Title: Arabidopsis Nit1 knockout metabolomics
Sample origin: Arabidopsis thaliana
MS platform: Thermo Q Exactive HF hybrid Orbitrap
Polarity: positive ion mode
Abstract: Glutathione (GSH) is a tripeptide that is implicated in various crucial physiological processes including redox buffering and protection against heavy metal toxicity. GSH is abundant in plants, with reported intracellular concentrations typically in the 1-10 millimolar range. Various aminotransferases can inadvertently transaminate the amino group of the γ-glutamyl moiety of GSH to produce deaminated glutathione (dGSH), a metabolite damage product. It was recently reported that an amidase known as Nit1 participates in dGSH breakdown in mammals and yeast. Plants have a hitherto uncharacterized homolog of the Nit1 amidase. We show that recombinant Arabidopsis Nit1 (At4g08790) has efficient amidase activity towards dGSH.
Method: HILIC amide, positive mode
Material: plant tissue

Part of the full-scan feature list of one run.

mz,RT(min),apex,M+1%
119.0163,5.75,1.6e6,-
147.0766,5.75,1.1e6,-
214.0777,5.75,8.4e5,-
160.0759,5.77,7.0e6,10
113.0710,5.77,6.9e6,5
272.1131,5.77,2.0e6,15
118.0652,5.77,1.9e6,-
158.0813,5.78,6.0e6,-
595.1662,5.78,1.7e6,29
463.1238,5.78,1.7e6,23
479.1189,5.78,1.1e6,28
317.0658,5.78,1.1e6,-
92.0370,5.78,1.1e6,-
155.1180,5.78,9.1e5,-
400.1463,5.78,8.1e5,-
119.0163,5.79,2.5e6,6
170.1177,5.79,1.8e6,12
188.1282,5.79,9.8e5,-
575.5039,5.79,5.2e6,39
852.5592,5.79,2.0e6,43
835.5329,5.79,1.1e6,46
366.1762,5.79,7.8e5,19
133.0800,5.79,7.8e5,-
388.1605,5.80,5.3e6,17
343.0885,5.80,1.7e6,11
235.1191,5.80,1.5e6,10
573.4882,5.81,5.5e6,41
850.5445,5.81,2.3e6,49
833.5180,5.81,1.3e6,45
116.1071,5.81,1.2e6,7
225.0759,5.82,6.7e6,11
305.0870,5.82,3.8e6,13
631.2767,5.82,3.4e6,38
143.0340,5.82,1.9e6,-
298.1499,5.82,1.3e6,11
180.0868,5.82,8.5e5,-
156.1133,5.82,5.0e6,-
490.2288,5.82,2.2e6,21
102.1279,5.82,2.0e6,-
530.2026,5.82,1.9e6,29
409.1109,5.82,1.9e6,18
425.0848,5.82,1.4e6,15
305.1499,5.82,1.0e6,19
338.1238,5.83,1.3e6,17
500.1766,5.83,1.3e6,25
263.1791,5.83,1.1e6,15
152.0741,5.85,3.6e6,5
144.0657,5.85,2.2e6,5
522.1587,5.85,9.6e5,-
312.1081,5.86,5.8e6,15
160.0969,5.86,4.1e6,-
538.1326,5.86,1.8e6,-
455.1890,5.86,1.5e6,16
277.1285,5.86,9.9e5,12
422.2025,5.86,8.7e5,18
265.1186,5.86,1.0e6,-
381.2025,5.86,9.1e5,23
126.0661,5.87,2.4e6,-
446.1661,5.87,8.2e5,18
501.1874,5.88,1.7e6,29
457.2073,5.88,1.3e6,28
134.0635,5.88,1.0e6,-
111.0918,5.88,8.8e5,-
471.1770,5.88,7.8e5,24
137.0268,5.89,2.8e6,-
112.0395,5.89,2.2e6,6
314.0920,5.89,1.3e6,-
363.1053,5.89,7.9e5,22
254.1250,5.89,7.5e5,-
339.1079,5.89,1.9e6,18
379.0793,5.89,1.0e6,16
384.1656,5.89,9.0e5,-
102.0915,5.90,1.1e6,-
165.0946,5.91,4.8e6,10
327.1476,5.91,2.3e6,14
172.1194,5.91,2.2e6,-
172.0969,5.91,1.8e6,9
374.1449,5.91,8.1e5,22
156.1133,5.92,5.8e6,-
158.0813,5.92,5.6e6,-
358.1499,5.92,3.0e6,21
144.9823,5.92,2.4e6,-
118.0652,5.92,2.1e6,-
146.9804,5.92,1.1e6,-
633.2926,5.92,9.1e5,44
367.1690,5.92,7.5e5,21
433.1133,5.93,4.7e6,25
104.1071,5.93,3.8e6,-
287.0551,5.93,2.3e6,15
235.1443,5.93,2.1e6,14
309.1572,5.93,1.9e6,35
66.1279,5.93,1.9e6,-
552.2082,5.93,1.9e6,27
617.1483,5.93,8.9e5,27
371.1456,5.93,8.1e5,15
130.0500,5.93,7.9e5,-
66.1291,5.93,7.6e5,-
633.1223,5.93,7.5e5,32
385.1245,5.93,1.1e6,17
420.1664,5.93,8.7e5,-
236.1316,5.94,1.5e6,-
305.1500,5.94,1.2e6,-
424.1817,5.94,7.5e5,-
703.1488,5.95,3.7e6,34
340.0792,5.95,1.9e6,-
719.1223,5.95,1.1e6,30
541.3590,5.95,8.3e5,28
193.1412,5.96,9.2e5,-
698.1933,5.96,6.9e6,33
354.1762,5.96,5.3e6,18
119.0493,5.96,1.3e6,-
302.1237,5.96,7.7e5,-
175.0391,5.97,4.5e6,11
175.1483,5.97,3.3e6,16
147.0442,5.97,2.5e6,14
344.1027,5.97,1.7e6,-
91.0543,5.97,1.2e6,-
325.1398,5.97,1.0e6,-
130.0651,5.98,5.0e6,-
383.1275,5.98,3.3e6,15
381.1118,5.98,3.1e6,19
500.1552,5.98,2.4e6,26
119.0526,5.98,1.8e6,-
381.2022,5.98,1.8e6,21
366.1008,5.98,1.7e6,-
245.1862,5.98,1.6e6,8
221.0845,5.98,1.4e6,-
380.1037,5.98,1.3e6,-
365.0929,5.98,1.3e6,-
386.1450,5.98,1.2e6,23
496.1057,5.99,4.3e6,20
479.0793,5.99,3.7e6,21
558.1909,5.99,2.2e6,32
478.2129,5.99,1.6e6,-
99.7784,5.99,1.3e6,-
219.0590,5.99,1.1e6,-
396.1387,5.99,8.8e5,-
99.7805,5.99,8.2e5,-
448.2023,5.99,1.3e6,-
131.0685,6.00,3.9e6,-
377.1459,6.00,1.5e6,24
528.1803,6.00,8.1e5,-
483.1218,6.02,2.5e6,18
449.0685,6.02,2.1e6,20
418.1918,6.02,8.7e5,37
117.0573,6.02,7.9e5,-
485.1657,6.02,4.5e6,23
355.1867,6.02,3.8e6,20
118.0652,6.02,2.0e6,-
470.1449,6.02,1.8e6,32
351.1014,6.02,1.7e6,19
498.1697,6.02,1.6e6,-
189.0482,6.02,1.3e6,-
350.0934,6.02,1.2e6,-
174.0373,6.02,1.1e6,-
321.1444,6.02,8.1e5,-
92.0370,6.02,7.8e5,-
148.0250,6.03,7.0e6,8
498.0928,6.03,3.1e6,26
328.0886,6.03,1.9e6,9
418.1361,6.03,1.5e6,-
90.0915,6.03,9.5e5,-
104.1071,6.04,2.5e6,-
387.1394,6.04,1.8e6,17
388.1241,6.04,1.7e6,14
352.1604,6.04,9.2e5,-
234.0988,6.05,1.2e6,-
279.1342,6.06,5.5e6,14
141.0869,6.06,2.1e6,5
139.0839,6.06,9.5e5,-
635.2714,6.06,7.6e5,44
502.1923,6.07,4.0e6,26
238.1156,6.07,1.9e6,-
367.1691,6.07,1.8e6,23
530.2251,6.07,1.1e6,26
148.0606,6.07,1.0e6,-
507.1478,6.08,6.3e6,23
523.1217,6.08,5.1e6,20
379.0430,6.08,4.1e6,17
325.1033,6.08,2.9e6,14
363.0690,6.08,2.1e6,19
532.2181,6.08,1.7e6,26
529.2034,6.08,1.1e6,-
703.1491,6.08,1.1e6,30
684.2507,6.08,8.1e5,-
132.1021,6.08,7.7e5,-
190.0501,6.08,6.3e6,11
104.1071,6.08,2.3e6,-
400.1469,6.08,1.1e6,-
516.1805,6.09,2.4e6,31
160.1333,6.09,1.6e6,-
158.0272,6.11,4.4e6,7
418.1361,6.11,4.3e6,19
573.2161,6.11,1.2e6,28
568.2607,6.11,9.4e5,26
334.1499,6.11,8.8e5,-
355.1868,6.12,1.4e6,19
140.0344,6.12,7.9e5,-
356.1344,6.12,2.3e6,16
118.0652,6.12,1.8e6,-
153.0409,6.12,1.6e6,-
170.0926,6.12,1.6e6,6
340.1429,6.12,1.3e6,16
262.1189,6.12,1.3e6,17
348.2749,6.12,1.0e6,-
563.1698,6.12,9.3e5,22
472.1610,6.13,2.3e6,25
174.1370,6.13,1.9e6,8
102.1279,6.13,1.7e6,-
540.1272,6.13,1.6e6,28
487.1928,6.13,1.4e6,22
114.0915,6.13,1.3e6,-
261.0948,6.13,1.1e6,14
524.1533,6.13,1.1e6,-
279.1706,6.13,9.2e5,-
323.1175,6.13,8.7e5,24
265.1774,6.13,8.4e5,14
360.1657,6.13,8.4e5,13
118.0975,6.14,1.4e6,-
501.1872,6.14,1.1e6,-
561.2196,6.15,1.9e6,30
118.0976,6.15,1.7e6,-
566.2450,6.15,1.1e6,26
587.1743,6.15,8.0e5,-
471.1436,6.16,1.2e6,-
61.0529,6.16,8.3e5,-
214.0776,6.16,7.8e5,-
502.1712,6.17,2.1e6,-
417.1330,6.17,1.9e6,-
497.0898,6.17,1.6e6,23
102.1278,6.17,1.6e6,-
310.1652,6.17,1.0e6,31
137.0459,6.18,9.1e5,-
120.1020,6.19,2.0e6,-
413.1024,6.19,5.1e6,-
429.0763,6.19,4.3e6,-
608.1588,6.19,3.4e6,-
218.0461,6.19,3.2e6,-
351.1697,6.19,8.5e5,-
92.0369,6.19,8.2e5,-
374.1447,6.21,4.8e6,16
422.1624,6.21,2.3e6,-
245.1317,6.21,1.1e6,-
195.3098,6.23,5.0e6,-
196.8232,6.23,4.2e6,-
393.2558,6.23,2.8e6,-
389.0026,6.23,2.6e6,-
65.1302,6.23,9.5e5,-
395.1118,6.23,2.7e6,-
98.0288,6.23,2.0e6,-
98.2770,6.23,1.5e6,-
98.2789,6.23,1.3e6,-
67.2064,6.23,8.0e5,-
400.7491,6.24,2.3e6,-
65.1291,6.24,2.2e6,-
389.0080,6.24,2.1e6,-
381.8350,6.24,1.8e6,-
393.2504,6.24,1.7e6,-
86.0602,6.24,1.3e6,-
192.7520,6.25,4.3e6,-
195.3127,6.25,4.3e6,-
196.8195,6.25,4.0e6,-
114.0914,6.25,4.0e6,-
199.4620,6.25,4.0e6,-
152.0377,6.25,3.7e6,-
215.0866,6.25,2.8e6,-
400.7412,6.25,2.4e6,-
67.2054,6.25,1.8e6,-
98.0307,6.25,1.8e6,-
642.4042,6.25,7.5e5,-
87.0682,6.25,4.2e6,-
381.8421,6.25,1.8e6,-
373.1826,6.26,3.5e6,-
304.2086,6.26,8.0e5,-
87.0683,6.27,3.8e6,-
256.1391,6.29,6.3e6,-
196.0441,6.29,1.5e6,-
85.0285,6.29,1.2e6,-
132.1020,6.29,9.4e5,-
239.1125,6.29,3.8e6,-
196.1110,6.29,1.6e6,-
364.1242,6.29,1.4e6,-
406.6856,6.29,9.8e5,-
104.1069,6.30,9.2e5,-
428.1765,6.31,9.7e5,-
473.2020,6.32,1.1e6,-
308.1576,6.32,1.3e6,-
232.1198,6.32,1.0e6,-
299.1274,6.32,8.6e5,-
150.0551,6.33,5.2e6,10
507.1645,6.33,1.5e6,-
102.1278,6.33,1.5e6,-
104.1071,6.33,1.4e6,-
326.1270,6.33,1.3e6,-
151.0788,6.34,4.4e6,4
313.1318,6.34,3.3e6,14
168.0656,6.34,2.4e6,-
194.1542,6.34,1.2e6,-
508.1883,6.34,1.2e6,-
517.2039,6.34,1.2e6,-
210.0796,6.34,1.0e6,-
487.1926,6.35,5.6e6,19
158.0271,6.35,5.1e6,7
215.1504,6.35,3.9e6,-
118.0863,6.35,1.8e6,-
152.0568,6.36,6.2e6,6
205.1007,6.36,3.5e6,7
408.1152,6.36,2.8e6,20
118.0652,6.36,2.0e6,-
400.1573,6.36,1.6e6,-
347.1135,6.37,6.7e6,13
163.1329,6.37,2.1e6,-
180.1019,6.37,1.2e6,-
231.1339,6.37,8.8e5,-
207.1380,6.38,1.4e6,-
473.2022,6.38,1.0e6,28
144.9823,6.38,1.1e6,-
483.1647,6.39,5.3e6,19
218.0459,6.39,5.1e6,7
814.3331,6.39,5.1e6,48
255.1124,6.39,4.4e6,9
210.0875,6.39,2.0e6,6
403.1173,6.39,1.9e6,-
374.2024,6.39,1.8e6,-
492.2441,6.39,1.6e6,20
156.1133,6.39,1.5e6,-
506.2234,6.39,1.5e6,-
316.1469,6.39,9.6e5,25
406.1357,6.39,9.1e5,-
803.2157,6.39,8.6e5,34
483.0739,6.39,8.2e5,-
378.2061,6.39,8.1e5,-
199.1886,6.40,1.1e6,-
158.0813,6.40,8.4e5,-
352.1605,6.42,5.7e6,14
197.1730,6.42,1.9e6,-
76.0757,6.42,1.9e6,8
385.1068,6.42,8.7e5,-
116.0707,6.42,7.9e5,-
207.0692,6.43,1.3e6,-
611.1611,6.44,3.3e6,31
358.1499,6.44,3.0e6,17
214.1021,6.44,7.6e5,-
76.0758,6.45,4.9e6,3
340.1607,6.45,1.9e6,18
158.1177,6.45,1.7e6,6
502.1710,6.45,1.2e6,24
216.0856,6.46,4.9e6,-
141.0005,6.46,1.9e6,7
443.1598,6.47,2.8e6,23
118.0866,6.47,2.3e6,-
231.1705,6.48,1.4e6,13
88.0758,6.48,5.5e6,-
660.1533,6.48,1.7e6,32
166.1075,6.48,9.3e5,-
102.1278,6.49,1.4e6,-
483.1648,6.49,9.9e5,20
92.0370,6.49,9.8e5,-
288.1080,6.50,3.0e6,15
255.1584,6.50,7.9e5,-
266.1025,6.50,7.8e5,19
88.0758,6.51,5.6e6,-
480.1691,6.51,8.4e5,33
302.1495,6.51,1.1e6,33
490.2287,6.52,8.0e5,21
518.2600,6.52,7.7e5,24
177.1058,6.52,7.5e5,-
130.0976,6.53,3.0e6,5
358.2075,6.53,1.9e6,-
74.0965,6.53,1.8e6,-
335.1316,6.53,1.5e6,11
330.1761,6.53,1.1e6,13
495.1840,6.53,8.2e5,17
102.1278,6.54,1.1e6,-
391.0906,6.54,2.2e6,17
160.1333,6.54,1.9e6,10
375.1165,6.54,1.6e6,17
249.0872,6.54,8.5e5,-
397.1725,6.55,8.8e5,-
464.1680,6.55,8.8e5,18
442.2186,6.56,3.4e6,22
285.1480,6.56,2.1e6,14
181.0530,6.56,1.4e6,8
441.1790,6.57,1.8e6,19
73.0649,6.57,1.5e6,-
193.1259,6.57,7.9e5,-
96.0808,6.57,5.8e6,9
184.1156,6.57,5.6e6,10
381.1402,6.57,5.6e6,15
138.1278,6.57,3.7e6,9
185.1234,6.57,3.6e6,7
136.1122,6.57,3.3e6,11
539.1766,6.57,3.3e6,25
234.0983,6.57,3.0e6,9
103.5382,6.57,2.3e6,-
118.0652,6.57,1.9e6,-
63.0258,6.57,1.4e6,-
103.5404,6.57,1.3e6,-
170.0999,6.57,1.3e6,-
110.0965,6.57,1.2e6,-
